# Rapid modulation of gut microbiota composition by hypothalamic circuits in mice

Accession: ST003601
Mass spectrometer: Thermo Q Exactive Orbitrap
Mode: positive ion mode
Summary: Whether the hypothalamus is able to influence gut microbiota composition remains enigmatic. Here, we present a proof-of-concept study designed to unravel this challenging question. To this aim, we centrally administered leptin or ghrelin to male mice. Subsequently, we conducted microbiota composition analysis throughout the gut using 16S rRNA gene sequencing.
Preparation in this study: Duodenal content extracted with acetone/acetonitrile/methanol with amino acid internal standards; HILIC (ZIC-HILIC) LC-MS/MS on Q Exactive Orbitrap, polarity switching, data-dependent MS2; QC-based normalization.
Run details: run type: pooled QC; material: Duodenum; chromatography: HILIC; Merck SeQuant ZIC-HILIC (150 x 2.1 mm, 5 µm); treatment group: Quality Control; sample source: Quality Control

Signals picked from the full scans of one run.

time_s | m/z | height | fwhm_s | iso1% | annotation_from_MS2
16 | 83.0603 | 5.8e7 | 23 | - |
16 | 95.0603 | 7.2e6 | 55 | 6 | C5H7N2+
39 | 83.0604 | 6.2e7 | 53 | - |
42 | 81.0448 | 1.5e7 | 26 | - |
46 | 90.0913 | 2.9e6 | 20 | - |
55 | 228.1958 | 4.2e6 | 13 | 14 | C13H26NO2+
55 | 244.1906 | 3.5e6 | 13 | - | C13H26NO3+
55 | 520.5081 | 2.5e6 | 10 | - | C34H66NO2+
59 | 180.1383 | 3.1e6 | 17 | - | C11H18NO+
62 | 84.0637 | 5.2e6 | 17 | - |
62 | 426.3212 | 2.8e6 | 17 | - | cholic acid, C24H40O5 [M+NH4]+
65 | 81.0448 | 1.2e7 | 13 | - |
69 | 152.1070 | 2.0e7 | 10 | - | C9H14NO+
75 | 593.3329 | 4.9e6 | 13 | 36 |
75 | 130.0862 | 2.9e6 | 23 | 6 | C6H12NO2+
75 | 533.3254 | 2.0e6 | 17 | 27 |
79 | 123.0552 | 1.4e8 | 19 | 7 | Nicotinamide, C6H6N2O [M+H]+
79 | 595.3487 | 1.7e7 | 10 | 36 |
79 | 275.1419 | 1.1e7 | 10 | 12 |
79 | 210.1123 | 2.6e6 | 13 | - | C11H16NO3+
82 | 95.0603 | 7.0e6 | 26 | - | C5H7N2+
82 | 261.1264 | 5.3e6 | 13 | 11 |
82 | 242.1384 | 2.0e6 | 13 | - |
85 | 195.1226 | 5.2e6 | 13 | 8 |
85 | 216.1228 | 5.1e6 | 19 | - | C10H18NO4+
85 | 151.0614 | 2.0e6 | 105 | - | C6H7N4O+
88 | 233.0953 | 9.1e6 | 10 | - | C9H17N2O3S+
88 | 259.1109 | 9.0e6 | 10 | - | C11H19N2O3S+
88 | 226.1436 | 6.5e6 | 13 | - | C12H20NO3+
92 | 219.0795 | 1.8e8 | 10 | - | C8H15N2O3S+
92 | 124.0584 | 9.3e7 | 13 | 3 |
92 | 531.3421 | 2.6e7 | 23 | - |
92 | 123.0599 | 8.4e6 | 13 | - |
92 | 426.3204 | 7.8e6 | 10 | - |
92 | 123.0495 | 4.5e6 | 13 | - |
92 | 123.0592 | 4.3e6 | 13 | - |
92 | 344.2611 | 4.2e6 | 10 | - |
92 | 373.2728 | 3.6e6 | 13 | - |
92 | 123.0915 | 3.5e6 | 13 | - |
92 | 125.0592 | 2.9e6 | 13 | - |
92 | 279.1366 | 2.3e6 | 16 | - |
92 | 123.0582 | 2.1e6 | 13 | - |
92 | 119.0605 | 2.0e6 | 13 | - |
95 | 83.0604 | 6.2e7 | 36 | - |
95 | 205.0641 | 9.9e6 | 16 | 7 | C7H13N2O3S+
98 | 263.1058 | 3.4e6 | 10 | - | C10H19N2O4S+
101 | 220.1178 | 2.2e7 | 10 | 9 | pantothenic acid, C9H17NO5 [M+H]+
101 | 95.0603 | 6.5e6 | 16 | - | C5H7N2+
101 | 153.0656 | 2.1e6 | 20 | - | C7H9N2O2+
101 | 256.1023 | 2.0e6 | 13 | - | C8H18NO8+
101 | 340.0845 | 2.0e6 | 13 | - | C15H18NO6S+
105 | 81.0448 | 1.3e7 | 16 | - |
105 | 716.5664 | 2.2e6 | 13 | - | C40H77NO9 [M+H]+
108 | 83.0603 | 7.0e7 | 29 | - |
108 | 486.2377 | 6.3e6 | 13 | 24 |
108 | 346.1967 | 2.1e6 | 13 | - |
108 | 261.1441 | 2.1e6 | 13 | - |
111 | 153.0658 | 2.8e7 | 13 | 7 |
111 | 177.0657 | 3.3e6 | 13 | 9 |
115 | 203.1025 | 1.2e7 | 10 | 21 |
115 | 190.0895 | 3.4e6 | 13 | 7 | C8H16NO2S+
115 | 90.0549 | 3.2e6 | 16 | 4 |
115 | 373.2076 | 2.6e6 | 10 | 18 | C16H29N4O6+
115 | 118.0862 | 2.1e6 | 55 | 6 |
115 | 291.1546 | 2.0e6 | 10 | - | C12H23N2O6+
118 | 300.1914 | 2.8e6 | 13 | - |
121 | 183.0764 | 5.9e6 | 13 | 8 | C8H11N2O3+
121 | 429.2703 | 3.1e6 | 13 | 22 |
121 | 156.1019 | 3.0e6 | 10 | 9 | C8H14NO2+
124 | 249.0901 | 3.7e6 | 13 | 10 | C9H17N2O4S+
128 | 534.2588 | 2.5e6 | 10 | 23 | C22H40N5O8S+
131 | 83.0604 | 5.6e7 | 23 | - |
134 | 474.2377 | 2.7e6 | 13 | 21 |
134 | 274.1393 | 2.1e6 | 13 | - |
137 | 456.2811 | 3.4e6 | 13 | 22 |
141 | 231.1337 | 4.8e6 | 13 | 11 |
141 | 86.0599 | 3.9e6 | 13 | 6 |
151 | 345.1765 | 1.6e7 | 17 | 15 |
151 | 81.0448 | 1.4e7 | 30 | - |
151 | 86.0600 | 5.4e6 | 20 | 4 |
151 | 362.2029 | 3.5e6 | 17 | 13 |
154 | 83.0603 | 6.9e7 | 26 | - |
157 | 170.0810 | 6.6e6 | 10 | 8 | C8H12NO3+
157 | 403.2182 | 3.2e6 | 13 | 16 |
157 | 224.0834 | 2.7e6 | 13 | 12 | C12H15ClNO+
164 | 150.0583 | 6.6e6 | 13 | - |
164 | 515.3146 | 6.1e6 | 20 | 26 |
164 | 483.3424 | 4.5e6 | 13 | 28 |
164 | 466.3158 | 2.7e6 | 13 | 27 |
164 | 498.2880 | 2.1e6 | 30 | 30 |
167 | 331.2045 | 2.8e6 | 20 | 16 |
174 | 162.0583 | 8.2e7 | 13 | 6 | C6H12NO2S+
174 | 166.0653 | 6.0e6 | 16 | 3 |
174 | 217.1181 | 4.1e6 | 16 | 10 |
174 | 330.2018 | 2.5e6 | 13 | - |
177 | 95.0603 | 6.7e6 | 72 | - | C5H7N2+
177 | 500.2486 | 3.4e6 | 13 | 24 | C24H38NO10+
177 | 84.0807 | 2.2e6 | 108 | - |
180 | 156.0767 | 7.8e6 | 13 | 6 | C6H10N3O2+
180 | 326.3776 | 4.4e6 | 10 | 23 |
183 | 83.0604 | 8.9e7 | 13 | - |
183 | 81.0447 | 1.5e7 | 23 | 5 |
187 | 332.3306 | 1.8e8 | 13 | 25 | C23H42N [M]+
190 | 304.2996 | 5.6e8 | 10 | 23 | C21H38N [M]+
190 | 83.0603 | 8.6e7 | 13 | - |
190 | 531.3094 | 9.4e6 | 29 | 29 | C26H47N2O7S+
190 | 91.0533 | 7.6e6 | 10 | - |
193 | 102.0659 | 4.4e6 | 19 | - |
200 | 61.0399 | 4.3e8 | 10 | 0 |
200 | 102.0661 | 3.3e7 | 10 | 4 |
200 | 62.0431 | 5.9e6 | 13 | - |
200 | 62.0368 | 4.0e6 | 13 | - |
203 | 61.0399 | 2.6e8 | 16 | 0 |
203 | 284.3308 | 7.6e6 | 13 | 18 | C19H42N+
203 | 238.0990 | 6.5e6 | 13 | 14 | Ketamine, C13H16ClNO [M+H]+
203 | 162.0582 | 6.0e6 | 13 | - | C6H12NO2S+
209 | 242.2840 | 2.9e6 | 17 | 16 |
213 | 325.2271 | 4.4e6 | 17 | 22 | Denatonium, C21H29N2O [M]+
213 | 342.3362 | 3.4e6 | 13 | 23 |
216 | 214.2528 | 8.6e6 | 13 | 14 |
216 | 95.0603 | 6.4e6 | 26 | - | C5H7N2+
216 | 114.0662 | 3.3e6 | 65 | - |
219 | 81.0448 | 1.4e7 | 33 | 5 | C4H5N2+
219 | 228.2684 | 2.3e6 | 20 | 14 |
223 | 148.0426 | 3.6e7 | 20 | 6 |
223 | 133.0607 | 2.8e6 | 13 | - |
223 | 144.9821 | 2.6e6 | 46 | 4 |
223 | 152.0497 | 2.4e6 | 17 | 2 |
226 | 200.2372 | 3.6e6 | 13 | 13 |
229 | 130.1590 | 6.6e6 | 16 | 8 |
229 | 430.4040 | 2.3e6 | 13 | 31 | C29H52NO+
236 | 238.0990 | 3.4e6 | 13 | 14 |
236 | 175.1263 | 2.4e6 | 13 | - | C8H19N2S+
245 | 517.3305 | 1.7e7 | 39 | 29 |
245 | 190.1589 | 5.0e6 | 13 | 13 | C13H20N+
249 | 500.3037 | 6.1e6 | 39 | 28 |
255 | 178.1337 | 2.3e6 | 10 | - |
262 | 531.3097 | 1.3e7 | 20 | 30 | C26H47N2O7S+
265 | 268.1037 | 1.1e7 | 16 | 10 | Adenosine, C10H13N5O4 [M+H]+
265 | 84.0807 | 2.0e6 | 72 | - |
268 | 83.0603 | 7.4e7 | 32 | 5 |
268 | 81.0448 | 1.4e7 | 36 | - |
268 | 95.0603 | 6.4e6 | 39 | - | C5H7N2+
272 | 137.0415 | 2.6e6 | 13 | - |
275 | 137.0458 | 4.9e8 | 16 | 6 |
275 | 273.0839 | 3.3e7 | 13 | 10 | C10H9N8O2+
275 | 138.0428 | 7.1e6 | 13 | 5 |
275 | 344.3153 | 5.9e6 | 16 | 18 | C20H42NO3+
281 | 136.0618 | 5.3e6 | 10 | - | C5H6N5+
284 | 114.0662 | 4.2e6 | 32 | - |
291 | 189.0869 | 6.5e6 | 20 | 7 |
294 | 180.1018 | 2.0e6 | 16 | 9 | C10H14NO2+
297 | 83.0603 | 6.6e7 | 29 | - |
297 | 148.0426 | 2.0e7 | 29 | 0 | C5H10NO2S+
297 | 226.1435 | 6.5e6 | 16 | 13 | C12H20NO3+
297 | 114.0662 | 4.4e6 | 59 | - |
297 | 206.0844 | 3.5e6 | 16 | 9 |
297 | 132.1018 | 2.1e6 | 29 | - |
301 | 377.1451 | 9.1e6 | 16 | 17 | Riboflavin, C17H20N4O6 [M+H]+
304 | 448.3416 | 1.6e7 | 10 | 30 | CAR 20:4, C27H45NO4 [M+H]+
304 | 81.0448 | 1.5e7 | 65 | 5 |
304 | 454.3885 | 1.3e7 | 10 | 28 | C27H52NO4+
304 | 95.0603 | 7.0e6 | 42 | - | C5H7N2+
304 | 456.4049 | 2.9e6 | 13 | - |
307 | 452.3728 | 7.3e6 | 13 | 25 | C27H50NO4+
311 | 426.3573 | 5.9e7 | 13 | 28 | C25H48NO4+
311 | 428.3730 | 3.4e7 | 13 | 28 |
311 | 153.0406 | 3.0e7 | 16 | 6 | C5H5N4O2+
311 | 194.0671 | 4.0e6 | 13 | 6 |
314 | 400.3418 | 1.1e8 | 13 | 25 | C23H46NO4+
314 | 83.0603 | 9.0e7 | 23 | 5 |
314 | 424.3417 | 8.3e7 | 10 | 27 | C25H46NO4+
314 | 398.3262 | 2.0e7 | 10 | 25 | CAR 16:1, C23H43NO4 [M+H]+
314 | 422.3259 | 7.5e6 | 13 | 25 | C25H44NO4+
314 | 414.3572 | 2.8e6 | 10 | 21 |
317 | 382.2948 | 1.7e7 | 13 | 23 | C22H40NO4+
317 | 396.3105 | 1.3e7 | 13 | 23 | C23H42NO4+
317 | 386.3260 | 4.7e6 | 13 | 25 | C22H44NO4+
317 | 394.2948 | 4.2e6 | 13 | 23 | C23H40NO4+
320 | 372.3105 | 4.0e7 | 13 | 23 | C21H42NO4+
320 | 370.2949 | 2.2e7 | 13 | 23 | CAR 14:1, C21H39NO4 [M+H]+
320 | 368.2792 | 1.7e7 | 13 | 22 | CAR 14:2, C21H37NO4 [M+H]+
327 | 344.2791 | 1.3e7 | 10 | 20 |
327 | 342.2635 | 5.2e6 | 13 | 20 | C19H36NO4+
327 | 132.1018 | 3.0e6 | 23 | - | C6H14NO2+
333 | 182.1539 | 7.6e6 | 13 | 11 | C11H20NO+
333 | 316.2478 | 5.3e6 | 13 | 17 | CAR 10:0, C17H33NO4 [M+H]+
336 | 146.1175 | 6.8e7 | 13 | 8 | C7H16NO2+
336 | 314.2321 | 3.4e6 | 13 | 17 | CAR 10:1, C17H31NO4 [M+H]+
353 | 113.1073 | 5.0e6 | 10 | - | C6H13N2+
356 | 533.3255 | 2.5e7 | 43 | 30 |
356 | 516.2987 | 3.9e6 | 39 | 29 |
356 | 84.0807 | 2.5e6 | 88 | - | C5H10N+
359 | 128.1069 | 4.2e6 | 13 | - | C7H14NO+
359 | 89.1153 | 2.9e6 | 13 | - |
363 | 83.0603 | 9.4e7 | 23 | - |
366 | 531.3098 | 3.5e7 | 13 | 30 |
366 | 514.2829 | 6.2e6 | 17 | 28 |
370 | 300.2893 | 7.9e6 | 13 | 18 |
370 | 84.0807 | 3.3e6 | 13 | - | C5H10N+
370 | 132.1018 | 2.5e6 | 13 | - |
373 | 114.0662 | 3.0e6 | 33 | - |
373 | 144.1382 | 2.1e6 | 13 | 9 | C8H18NO+
376 | 144.9821 | 2.3e6 | 23 | 5 |
380 | 81.0448 | 1.2e7 | 17 | - |
383 | 122.0964 | 2.5e7 | 10 | 9 |
383 | 84.0807 | 3.9e6 | 13 | - |
383 | 480.2771 | 2.4e6 | 27 | 31 |
383 | 428.3003 | 2.0e6 | 13 | 26 | CAR 16:2;O2, C23H41NO6 [M+H]+
386 | 83.0603 | 1.3e8 | 33 | 6 |
386 | 105.0698 | 3.0e6 | 10 | - |
386 | 217.1545 | 2.9e6 | 13 | 9 | C10H21N2O3+
390 | 260.1853 | 1.2e7 | 10 | - |
390 | 748.5267 | 2.8e6 | 13 | 45 |
390 | 776.5580 | 2.0e6 | 13 | 49 |
393 | 84.0807 | 4.6e6 | 20 | - |
393 | 724.5267 | 2.3e6 | 13 | 42 | C41H75NO7P+
396 | 768.5529 | 9.7e6 | 17 | 46 |
396 | 792.5526 | 2.8e6 | 13 | 52 | PE 40:6, C45H78NO8P [M+H]+
400 | 740.5217 | 2.8e6 | 13 | 44 | PE 36:4, C41H74NO8P [M+H]+
403 | 246.1697 | 4.4e6 | 13 | 12 |
403 | 742.5369 | 3.2e6 | 10 | 45 | PE 36:3, C41H76NO8P [M+H]+
406 | 744.5530 | 9.7e6 | 16 | 43 | C41H79NO8P+
410 | 716.5216 | 4.9e6 | 13 | 41 | PE 34:2, C39H74NO8P [M+H]+
413 | 142.1226 | 2.3e6 | 16 | 9 |
416 | 116.1069 | 6.4e6 | 13 | 7 | C6H14NO+
419 | 516.2988 | 1.5e7 | 23 | 29 |
419 | 245.1856 | 6.1e6 | 10 | 13 |
422 | 83.0603 | 1.7e8 | 49 | - |
422 | 533.3255 | 7.3e7 | 26 | 30 |
422 | 232.1541 | 2.0e7 | 10 | - | C11H22NO4+
422 | 498.2881 | 3.4e6 | 26 | 30 | C26H44NO6S+
422 | 102.0913 | 2.0e6 | 53 | 6 | C5H12NO+
429 | 84.0807 | 6.0e6 | 39 | - |
432 | 114.0913 | 4.6e6 | 10 | 7 | C6H12NO+
432 | 330.2381 | 4.2e6 | 13 | 18 |
435 | 265.1543 | 3.6e6 | 13 | 14 | C14H21N2O3+
435 | 144.9821 | 2.1e6 | 16 | - |
439 | 218.1385 | 1.2e8 | 16 | 11 |
439 | 81.0448 | 1.6e7 | 16 | - |
439 | 106.0684 | 1.5e7 | 10 | 4 | C4H12NS+
439 | 318.1906 | 6.5e6 | 13 | 16 | CAR 8:1;O2, C15H27NO6 [M+H]+
439 | 328.2225 | 4.4e6 | 13 | 18 |
439 | 130.0862 | 3.1e6 | 20 | - | C6H12NO2+
439 | 89.0418 | 2.1e6 | 10 | - |
442 | 83.0603 | 1.8e8 | 52 | 5 |
442 | 137.0457 | 1.4e8 | 13 | 6 |
442 | 269.0877 | 1.3e8 | 13 | 11 |
442 | 158.1538 | 5.7e6 | 13 | 10 |
442 | 318.2997 | 5.5e6 | 13 | 20 |
442 | 279.1698 | 3.6e6 | 13 | 16 |
442 | 138.0428 | 2.0e6 | 10 | - |
445 | 427.2911 | 2.4e6 | 16 | 23 | C21H39N4O5+
448 | 311.1597 | 6.9e6 | 13 | 16 |
448 | 61.0399 | 6.6e6 | 26 | 1 |
448 | 130.1226 | 2.9e6 | 13 | 7 | C7H16NO+
452 | 123.0552 | 1.3e7 | 26 | 6 | Nicotinamide, C6H6N2O [M+H]+
452 | 161.1072 | 6.1e6 | 13 | - |
452 | 189.1233 | 3.6e6 | 13 | 7 | C8H17N2O3+
455 | 61.0399 | 8.3e6 | 13 | 1 |
455 | 144.0807 | 4.9e6 | 10 | - |
455 | 74.0964 | 4.5e6 | 16 | 4 |
455 | 549.3201 | 4.3e6 | 13 | 28 |
455 | 84.0807 | 4.2e6 | 16 | - |
455 | 130.0862 | 3.4e6 | 33 | 6 | C6H12NO2+
455 | 100.0756 | 3.2e6 | 23 | - |
455 | 90.0913 | 3.0e6 | 20 | - |
455 | 342.2383 | 2.6e6 | 16 | 16 | diprotin A, C17H31N3O4 [M+H]+
458 | 229.1545 | 4.0e7 | 13 | 11 |
458 | 231.1701 | 2.3e7 | 16 | 12 |
461 | 81.0448 | 1.8e7 | 33 | 5 | C4H5N2+
461 | 478.2924 | 9.3e6 | 10 | 24 |
461 | 114.0913 | 6.1e6 | 13 | 6 | C6H12NO+
461 | 144.9821 | 3.1e6 | 20 | 4 |
461 | 316.2226 | 3.0e6 | 23 | - | C15H30N3O4+
461 | 263.1422 | 2.7e6 | 10 | 10 | C11H23N2O3S+
461 | 314.2069 | 2.3e6 | 19 | 20 |
461 | 151.0614 | 2.0e6 | 56 | 8 | C6H7N4O+
465 | 160.1332 | 8.0e8 | 13 | 9 |
465 | 495.2962 | 1.1e7 | 10 | 29 | C28H39N4O4+
468 | 482.3239 | 3.4e7 | 13 | 24 |
468 | 480.3084 | 7.9e6 | 13 | 27 | LPE 18:1, C23H46NO7P [M+H]+
471 | 454.2925 | 2.3e7 | 13 | - | LPE 16:0, C21H44NO7P [M+H]+
471 | 493.2805 | 5.3e6 | 13 | 26 | C28H37N4O4+
471 | 196.0967 | 2.9e6 | 13 | - | Tyrosine methyl ester, C10H13NO3 [M+H]+
474 | 114.0662 | 4.2e6 | 62 | 5 | C4H8N3O+
474 | 84.0807 | 3.5e6 | 26 | - |
474 | 90.0913 | 3.3e6 | 26 | - |
474 | 100.0756 | 2.7e6 | 26 | - |
474 | 144.9821 | 2.4e6 | 16 | - |
474 | 102.0913 | 2.1e6 | 16 | - |
478 | 207.1127 | 2.1e7 | 10 | - | C11H15N2O2+
478 | 316.2226 | 5.1e6 | 13 | 15 | C15H30N3O4+
478 | 132.1018 | 3.3e6 | 56 | 6 |
478 | 328.2226 | 3.1e6 | 16 | 18 |
478 | 104.0705 | 2.9e6 | 16 | - |
481 | 173.1284 | 1.9e7 | 13 | - | C8H17N2O2+
481 | 81.0449 | 1.4e7 | 20 | - | C4H5N2+
481 | 304.1751 | 4.9e6 | 13 | - | CAR 7:1;O2, C14H25NO6 [M+H]+
481 | 202.1800 | 3.8e6 | 13 | - | 4-Hydroxy-1-(2-hydroxyethyl)-2,2,6,6-tetramethylpiperidine, C11H23NO2 [M+H]+
484 | 808.5833 | 1.7e7 | 10 | 46 |
484 | 834.5993 | 1.1e7 | 10 | 50 | PC 40:6, C48H84NO8P [M+H]+
484 | 830.5681 | 4.3e6 | 13 | - |
484 | 60.0810 | 4.3e6 | 17 | 6 |
484 | 766.5735 | 3.8e6 | 13 | 46 | PC O-36:5, C44H80NO7P [M+H]+
488 | 810.5998 | 2.7e7 | 13 | 48 | PC 38:4, C46H84NO8P [M+H]+
488 | 806.5685 | 1.6e7 | 13 | 48 | PC 38:6, C46H80NO8P [M+H]+
491 | 782.5692 | 1.0e8 | 13 | 49 |
491 | 86.9508 | 5.7e6 | 10 | - |
491 | 384.1144 | 3.4e6 | 13 | 12 | C14H18N5O8+
491 | 780.5531 | 3.3e6 | 13 | 50 | PC 36:5, C44H78NO8P [M+H]+
494 | 756.5528 | 5.4e6 | 10 | 47 | PC 34:3, C42H78NO8P [M+H]+
494 | 302.2070 | 3.7e6 | 13 | 17 |
498 | 166.0862 | 3.0e8 | 10 | 1 |
498 | 104.1069 | 1.4e8 | 10 | - | C5H14NO+
498 | 120.0807 | 4.8e7 | 10 | - | C8H10N+
498 | 176.1133 | 2.5e7 | 10 | - |
498 | 129.1045 | 3.7e6 | 10 | - |
498 | 175.1100 | 2.3e6 | 10 | - |
498 | 207.1126 | 2.0e6 | 10 | - | C11H15N2O2+
501 | 758.5691 | 9.7e7 | 17 | 46 | PC 34:2, C42H80NO8P [M+H]+
501 | 786.5998 | 4.8e7 | 20 | 48 | PC 36:2, C44H84NO8P [M+H]+
501 | 84.2842 | 5.4e6 | 13 | - |
501 | 84.3957 | 2.4e6 | 10 | - |
504 | 87.3987 | 2.5e6 | 13 | - |
508 | 104.1105 | 1.2e7 | 16 | - |
508 | 104.1098 | 8.3e6 | 13 | - |
508 | 105.1039 | 5.5e6 | 13 | 7 |
508 | 182.0301 | 4.3e6 | 13 | - | C5H12NO2S2+
508 | 332.2173 | 4.1e6 | 13 | 18 | C15H30N3O5+
508 | 104.1115 | 3.9e6 | 13 | - |
508 | 104.0776 | 3.5e6 | 16 | - |
508 | 84.0807 | 2.5e6 | 32 | - |
511 | 105.1102 | 8.8e7 | 13 | 2 |
511 | 81.0447 | 1.6e7 | 16 | - |
511 | 133.0988 | 5.5e6 | 9 | - |
511 | 106.1110 | 3.7e6 | 13 | - |
511 | 104.1029 | 3.5e6 | 19 | - |
511 | 60.0810 | 2.7e6 | 19 | - |
511 | 104.1126 | 2.2e6 | 16 | - |
511 | 104.0795 | 2.1e6 | 13 | - |
514 | 132.1018 | 1.7e9 | 9 | 7 |
514 | 139.1188 | 1.1e8 | 9 | - |
514 | 204.1228 | 1.0e8 | 16 | 9 | Acetylcarnitine, C9H17NO4 [M+H]+
514 | 114.0661 | 8.8e7 | 9 | 4 | C4H8N3O+
514 | 148.1330 | 9.6e6 | 13 | - | C7H18NO2+
514 | 138.1155 | 5.7e6 | 9 | - |
514 | 92.1102 | 4.1e6 | 9 | - |
514 | 373.2439 | 3.7e6 | 9 | 13 |
514 | 240.1015 | 3.6e6 | 13 | - | C15H14NO2+
514 | 159.1126 | 2.9e6 | 13 | - |
514 | 263.1384 | 2.6e6 | 16 | 13 |
514 | 288.1912 | 2.5e6 | 16 | 14 |
514 | 173.1283 | 2.5e6 | 13 | - |
514 | 87.0997 | 2.1e6 | 13 | - |
517 | 366.2017 | 3.3e6 | 13 | - |
517 | 90.0913 | 3.0e6 | 19 | - |
520 | 146.1174 | 1.4e8 | 16 | - | C7H16NO2+
520 | 83.0603 | 1.1e8 | 29 | - |
520 | 138.0912 | 7.4e7 | 10 | - | C8H12NO+
520 | 121.0647 | 4.5e7 | 10 | - | C8H9O+
520 | 203.1389 | 3.3e7 | 10 | 9 | C9H19N2O3+
520 | 130.0863 | 1.6e7 | 13 | 6 | C6H12NO2+
520 | 470.2966 | 2.7e6 | 13 | - | C22H40N5O6+
520 | 813.6831 | 2.2e6 | 10 | 53 | SM 42:2;O2, C47H93N2O6P [M+H]+
523 | 133.1052 | 5.3e7 | 10 | - |
523 | 86.0964 | 2.5e7 | 13 | - |
523 | 262.1645 | 1.0e7 | 10 | 11 | CAR 5:0;O, C12H23NO5 [M+H]+
523 | 229.1544 | 7.7e6 | 16 | 11 |
523 | 237.0867 | 4.0e6 | 10 | - | C11H13N2O4+
523 | 312.1913 | 2.7e6 | 13 | - | C15H26N3O4+
523 | 403.2545 | 2.4e6 | 16 | 21 | C18H35N4O6+
523 | 161.0919 | 2.0e6 | 10 | - |
527 | 139.1190 | 1.1e8 | 10 | - |
527 | 703.5746 | 1.0e8 | 13 | 43 |
527 | 133.1051 | 4.5e7 | 10 | - |
527 | 78.1738 | 5.5e6 | 10 | - |
527 | 701.5586 | 2.0e6 | 13 | - | SM 34:2;O2, C39H77N2O6P [M+H]+
530 | 83.0604 | 1.2e8 | 19 | 0 |
530 | 160.1331 | 1.1e7 | 10 | 8 |
530 | 689.5585 | 7.1e6 | 10 | 41 |
530 | 84.0637 | 5.9e6 | 90 | 2 |
530 | 237.1231 | 4.9e6 | 13 | 12 |
530 | 90.0549 | 3.0e6 | 19 | - |
533 | 205.0971 | 1.7e8 | 10 | 12 | Tryptophan, C11H12N2O2 [M+H]+
533 | 248.1490 | 4.6e7 | 10 | 11 | CAR 4:0;O, C11H21NO5 [M+H]+
533 | 188.0705 | 3.7e7 | 10 | - |
533 | 81.0447 | 1.9e7 | 26 | - | C4H5N2+
533 | 284.0985 | 8.6e6 | 10 | - | C10H14N5O5+
533 | 95.0603 | 8.1e6 | 64 | - | C5H7N2+
533 | 416.2497 | 6.5e6 | 10 | - |
533 | 568.3392 | 5.3e6 | 10 | - | LPC 22:6, C30H50NO7P [M+H]+
533 | 123.0552 | 3.5e6 | 39 | - | C6H7N2O+
533 | 131.0899 | 2.2e6 | 23 | - |
536 | 520.3397 | 4.0e7 | 13 | 27 | LPC 18:2, C26H50NO7P [M+H]+
536 | 116.1070 | 1.0e7 | 10 | - | C6H14NO+
536 | 233.1494 | 3.8e6 | 13 | - |
540 | 83.0604 | 8.9e7 | 13 | 0 |
540 | 104.1070 | 8.8e7 | 13 | 0 |
540 | 90.0913 | 9.6e6 | 29 | 5 |
